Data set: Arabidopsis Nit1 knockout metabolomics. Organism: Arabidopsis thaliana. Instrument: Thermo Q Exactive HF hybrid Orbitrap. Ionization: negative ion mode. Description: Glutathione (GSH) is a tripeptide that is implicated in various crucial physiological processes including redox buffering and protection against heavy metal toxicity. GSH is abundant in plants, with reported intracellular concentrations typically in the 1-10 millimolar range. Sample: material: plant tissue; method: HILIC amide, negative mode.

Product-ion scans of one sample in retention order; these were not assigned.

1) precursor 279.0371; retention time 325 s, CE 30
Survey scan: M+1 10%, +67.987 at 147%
Peak m/z = 219.0157, 279.0371, 165.0407, 163.0249, 191.0208
Abund = 100, 20, 5, 4, 2

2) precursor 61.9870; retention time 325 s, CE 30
Peak m/z = 61.9870
Abund = 100

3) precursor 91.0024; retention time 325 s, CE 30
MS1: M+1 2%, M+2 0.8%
Peak m/z = 59.3687, 79.1049, 75.2929
Abund = 100, 98, 80

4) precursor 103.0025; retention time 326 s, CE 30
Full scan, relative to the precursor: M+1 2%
Peak m/z = 59.0125, 103.0026, 56.1251, 56.0953, 65.1147, 51.7321
Abund = 100, 4, 3, 3, 3, 2

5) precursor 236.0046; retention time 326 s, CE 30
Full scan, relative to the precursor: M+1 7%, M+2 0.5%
Peak m/z = 61.9870, 142.9976
Abund = 100, 10

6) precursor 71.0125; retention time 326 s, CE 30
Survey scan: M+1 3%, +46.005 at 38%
Peak m/z = 71.0125, 53.0019, 68.9969
Abund = 100, 10, 4

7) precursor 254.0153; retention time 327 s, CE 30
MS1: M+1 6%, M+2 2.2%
Peak m/z = 61.9870
Abund = 100

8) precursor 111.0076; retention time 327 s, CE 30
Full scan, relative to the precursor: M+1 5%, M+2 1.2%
Peak m/z = 83.0126, 55.0176, 111.0078, 72.8444
Abund = 100, 25, 19, 2

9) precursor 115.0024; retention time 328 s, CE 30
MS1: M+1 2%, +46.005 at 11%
Peak m/z = 71.0125, 89.8023, 105.6520, 56.7427, 80.9057, 62.3628
Abund = 100, 7, 7, 7, 7, 6

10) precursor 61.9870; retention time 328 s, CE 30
Peak m/z = 61.9870
Abund = 100

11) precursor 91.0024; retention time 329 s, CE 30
Peak m/z = 80.6018, 80.1766, 57.0190, 71.0327
Abund = 100, 87, 87, 85

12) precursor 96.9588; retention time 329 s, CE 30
Peak m/z = 96.9589, 79.9561
Abund = 100, 6

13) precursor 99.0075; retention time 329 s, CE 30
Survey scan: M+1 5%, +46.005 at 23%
Peak m/z = 71.0125, 99.0077, 52.9096
Abund = 100, 13, 2

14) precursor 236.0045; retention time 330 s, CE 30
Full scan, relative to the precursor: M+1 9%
Peak m/z = 61.9870, 142.9976
Abund = 100, 11

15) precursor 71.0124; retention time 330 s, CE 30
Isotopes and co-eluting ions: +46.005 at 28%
Peak m/z = 71.0125, 53.0020, 68.9965
Abund = 100, 11, 2

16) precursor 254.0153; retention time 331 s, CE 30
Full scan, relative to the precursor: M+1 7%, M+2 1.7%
Peak m/z = 61.9870
Abund = 100

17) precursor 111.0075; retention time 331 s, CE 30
Peak m/z = 83.0126, 55.0176, 111.0074, 107.9701, 54.0279
Abund = 100, 28, 21, 4, 4

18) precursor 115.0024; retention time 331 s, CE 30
Peak m/z = 71.0125, 115.0031, 50.9829
Abund = 100, 10, 4

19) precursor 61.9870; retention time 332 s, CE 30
Peak m/z = 61.9870
Abund = 100

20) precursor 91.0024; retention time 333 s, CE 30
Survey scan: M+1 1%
Peak m/z = 77.7160, 73.9065, 53.8820, 73.1142
Abund = 100, 94, 88, 84

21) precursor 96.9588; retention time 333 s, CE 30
Peak m/z = 96.9590, 78.9580, 79.9564
Abund = 100, 6, 5

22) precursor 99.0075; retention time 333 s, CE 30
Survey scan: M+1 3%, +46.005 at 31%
Peak m/z = 71.0125, 99.0080, 53.0022, 68.9970
Abund = 100, 12, 2, 2

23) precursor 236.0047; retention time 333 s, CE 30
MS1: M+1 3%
Peak m/z = 61.9870, 142.9976
Abund = 100, 10

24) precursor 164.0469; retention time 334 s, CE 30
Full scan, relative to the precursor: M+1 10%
Peak m/z = 149.0234, 121.0284, 164.0470
Abund = 100, 22, 6

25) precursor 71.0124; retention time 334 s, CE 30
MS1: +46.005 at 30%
Peak m/z = 71.0126, 53.0019, 68.9968, 53.5534
Abund = 100, 9, 2, 2

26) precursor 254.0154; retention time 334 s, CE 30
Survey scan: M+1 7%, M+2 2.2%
Peak m/z = 61.9870
Abund = 100

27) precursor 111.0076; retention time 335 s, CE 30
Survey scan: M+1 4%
Peak m/z = 83.0126, 55.0177, 111.0075, 64.2381, 51.3235
Abund = 100, 25, 21, 3, 3

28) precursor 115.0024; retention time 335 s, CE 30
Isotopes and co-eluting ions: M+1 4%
Peak m/z = 71.0126, 54.8683, 64.4597, 84.4660
Abund = 100, 6, 6, 5

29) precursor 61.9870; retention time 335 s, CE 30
Peak m/z = 61.9870
Abund = 100

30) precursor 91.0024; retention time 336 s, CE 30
Peak m/z = 55.8245, 65.6086, 52.8811, 53.7530, 60.1261
Abund = 100, 100, 98, 98, 94

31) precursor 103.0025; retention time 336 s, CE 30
Peak m/z = 59.0125, 77.0566, 78.2929, 75.3057, 100.6850
Abund = 100, 6, 5, 5, 5

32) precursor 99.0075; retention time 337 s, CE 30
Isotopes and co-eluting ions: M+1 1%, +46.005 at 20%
Peak m/z = 71.0126, 99.0079, 53.0019
Abund = 100, 11, 3

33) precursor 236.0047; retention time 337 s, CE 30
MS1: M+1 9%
Peak m/z = 61.9870, 142.9977
Abund = 100, 10

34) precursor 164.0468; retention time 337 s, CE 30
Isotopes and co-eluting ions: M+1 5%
Peak m/z = 149.0235, 121.0284, 164.0468
Abund = 100, 22, 6

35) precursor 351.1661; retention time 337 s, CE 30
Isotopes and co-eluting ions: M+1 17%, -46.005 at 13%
Peak m/z = 189.0670, 274.8652, 110.1775, 269.9023, 65.2753, 65.7673
Abund = 100, 46, 45, 41, 39, 37

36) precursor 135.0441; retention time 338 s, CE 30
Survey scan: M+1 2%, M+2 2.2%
Peak m/z = 135.0442, 91.0545
Abund = 100, 35

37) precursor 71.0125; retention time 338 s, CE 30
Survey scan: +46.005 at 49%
Peak m/z = 71.0126, 53.0019, 68.9968, 65.4767
Abund = 100, 9, 2, 2

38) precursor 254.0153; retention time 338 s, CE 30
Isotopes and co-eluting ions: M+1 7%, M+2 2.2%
Peak m/z = 61.9870
Abund = 100

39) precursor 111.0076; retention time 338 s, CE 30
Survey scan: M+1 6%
Peak m/z = 83.0126, 55.0176, 111.0079, 81.1416, 55.4774
Abund = 100, 27, 17, 3, 3

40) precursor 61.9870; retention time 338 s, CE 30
Peak m/z = 61.9870
Abund = 100

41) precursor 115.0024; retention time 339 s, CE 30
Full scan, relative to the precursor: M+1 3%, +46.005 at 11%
Peak m/z = 71.0125, 81.7642, 95.5436, 51.5592, 77.5990
Abund = 100, 13, 12, 12, 11

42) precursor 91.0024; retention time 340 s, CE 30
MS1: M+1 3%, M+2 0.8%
Peak m/z = 74.6721, 88.1773
Abund = 100, 94

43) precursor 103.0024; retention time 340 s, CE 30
Peak m/z = 59.0125, 103.0021, 90.0900, 67.6060
Abund = 100, 6, 5, 5

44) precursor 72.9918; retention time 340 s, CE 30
Peak m/z = 72.9918, 50.3290, 53.9228
Abund = 100, 7, 6

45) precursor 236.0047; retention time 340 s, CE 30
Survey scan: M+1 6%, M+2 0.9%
Peak m/z = 61.9870, 142.9977
Abund = 100, 11

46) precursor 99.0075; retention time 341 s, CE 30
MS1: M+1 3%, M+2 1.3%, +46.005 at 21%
Peak m/z = 71.0125, 99.0075, 53.0020
Abund = 100, 12, 2

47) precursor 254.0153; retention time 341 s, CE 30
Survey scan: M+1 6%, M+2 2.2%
Peak m/z = 61.9870
Abund = 100

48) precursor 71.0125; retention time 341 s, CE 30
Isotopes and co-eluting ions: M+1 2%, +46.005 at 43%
Peak m/z = 71.0126, 53.0020, 68.9969, 61.7665, 51.2116
Abund = 100, 12, 3, 1, 1

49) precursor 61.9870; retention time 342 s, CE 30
Peak m/z = 61.9870
Abund = 100

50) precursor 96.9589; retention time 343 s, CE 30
Peak m/z = 96.9589, 79.9561
Abund = 100, 6

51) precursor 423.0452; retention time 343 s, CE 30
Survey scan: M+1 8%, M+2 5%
Peak m/z = 96.9589, 423.0465, 98.9548, 95.9511, 74.9897, 97.9469, 76.9855, 79.9561, 98.9629, 97.9582, 75.9932, 81.9519, 260.0155, 85.0283, 259.0137, 181.0352, 180.0316, 77.9888
Abund = 100, 85, 48, 36, 29, 16, 14, 11, 9, 5, 5, 5, 3, 3, 2, 2, 2, 2

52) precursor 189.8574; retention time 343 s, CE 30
Peak m/z = 143.8642, 161.8750, 61.9870, 189.8574
Abund = 100, 47, 16, 13

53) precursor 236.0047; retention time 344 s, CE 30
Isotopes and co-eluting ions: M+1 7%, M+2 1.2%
Peak m/z = 61.9870, 142.9977
Abund = 100, 9

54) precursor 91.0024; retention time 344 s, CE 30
Peak m/z = 61.3865
Abund = 100

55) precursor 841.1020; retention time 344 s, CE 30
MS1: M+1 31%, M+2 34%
Peak m/z = 420.0465, 96.9589, 178.0358, 95.9510, 74.9897, 259.0131, 241.0022, 79.9561, 274.9903
Abund = 100, 43, 19, 11, 8, 8, 7, 3, 2

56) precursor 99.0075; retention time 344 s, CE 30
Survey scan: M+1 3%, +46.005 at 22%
Peak m/z = 71.0125, 99.0077, 68.9970
Abund = 100, 7, 3

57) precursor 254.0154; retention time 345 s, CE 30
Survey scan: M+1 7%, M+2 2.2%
Peak m/z = 61.9870
Abund = 100

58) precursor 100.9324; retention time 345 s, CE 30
Peak m/z = 100.9325, 73.0283, 88.1242
Abund = 100, 5, 3

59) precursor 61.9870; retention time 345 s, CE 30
Peak m/z = 61.9870
Abund = 100

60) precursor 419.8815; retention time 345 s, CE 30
Peak m/z = 96.9589, 95.9511, 74.9897, 79.9561, 178.0359, 259.0135, 241.0025, 274.9906, 85.0283
Abund = 100, 40, 34, 11, 6, 5, 2, 2, 2

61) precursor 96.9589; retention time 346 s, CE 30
Peak m/z = 96.9589, 79.9561
Abund = 100, 6

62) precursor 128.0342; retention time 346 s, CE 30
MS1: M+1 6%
Peak m/z = 128.0342
Abund = 100

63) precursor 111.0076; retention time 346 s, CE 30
Peak m/z = 83.0126, 55.0176, 111.0075, 95.0911, 56.9959
Abund = 100, 22, 22, 4, 4

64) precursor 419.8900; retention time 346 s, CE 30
Peak m/z = 96.9589, 95.9511, 74.9897, 79.9561, 178.0358, 259.0134, 241.0024, 274.9902, 85.0284
Abund = 100, 37, 32, 11, 7, 6, 3, 3, 2

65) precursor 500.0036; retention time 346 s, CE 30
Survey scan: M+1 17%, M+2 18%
Peak m/z = 420.0467, 178.0359, 96.9589, 259.0129, 241.0025, 274.9911, 95.9515, 74.9901
Abund = 100, 61, 35, 32, 32, 5, 4, 3

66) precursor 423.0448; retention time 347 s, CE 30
Peak m/z = 96.9589, 423.0465, 98.9549, 95.9511, 74.9898, 97.9470, 76.9855, 79.9563, 98.9628, 75.9930, 81.9517, 97.9577, 85.0282
Abund = 100, 87, 47, 38, 29, 15, 14, 12, 9, 5, 5, 5, 3

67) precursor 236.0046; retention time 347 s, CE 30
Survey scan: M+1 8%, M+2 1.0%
Peak m/z = 61.9870, 142.9976
Abund = 100, 11

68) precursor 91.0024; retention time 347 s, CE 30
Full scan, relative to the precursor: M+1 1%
Peak m/z = 51.0075, 51.9601, 64.9042, 78.0080, 79.0637, 58.0257, 82.0576, 77.0674, 77.9231, 50.9127, 58.9056, 57.0446, 65.9055
Abund = 100, 90, 89, 87, 86, 83, 82, 79, 78, 75, 73, 73, 72

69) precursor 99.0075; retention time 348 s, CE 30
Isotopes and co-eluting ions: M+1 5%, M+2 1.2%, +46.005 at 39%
Peak m/z = 71.0125, 99.0075
Abund = 100, 13

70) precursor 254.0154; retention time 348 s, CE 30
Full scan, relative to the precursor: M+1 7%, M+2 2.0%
Peak m/z = 61.9870
Abund = 100

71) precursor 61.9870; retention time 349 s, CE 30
Peak m/z = 61.9870
Abund = 100

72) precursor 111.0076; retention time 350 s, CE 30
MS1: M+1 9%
Peak m/z = 83.0126, 55.0176, 111.0077, 101.1140
Abund = 100, 25, 17, 4

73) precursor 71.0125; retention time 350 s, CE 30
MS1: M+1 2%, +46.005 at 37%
Peak m/z = 71.0125, 53.0020, 68.9969, 60.2267, 58.7444
Abund = 100, 12, 3, 2, 1

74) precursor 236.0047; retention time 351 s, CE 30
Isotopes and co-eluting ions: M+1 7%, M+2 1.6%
Peak m/z = 61.9870, 142.9977
Abund = 100, 11
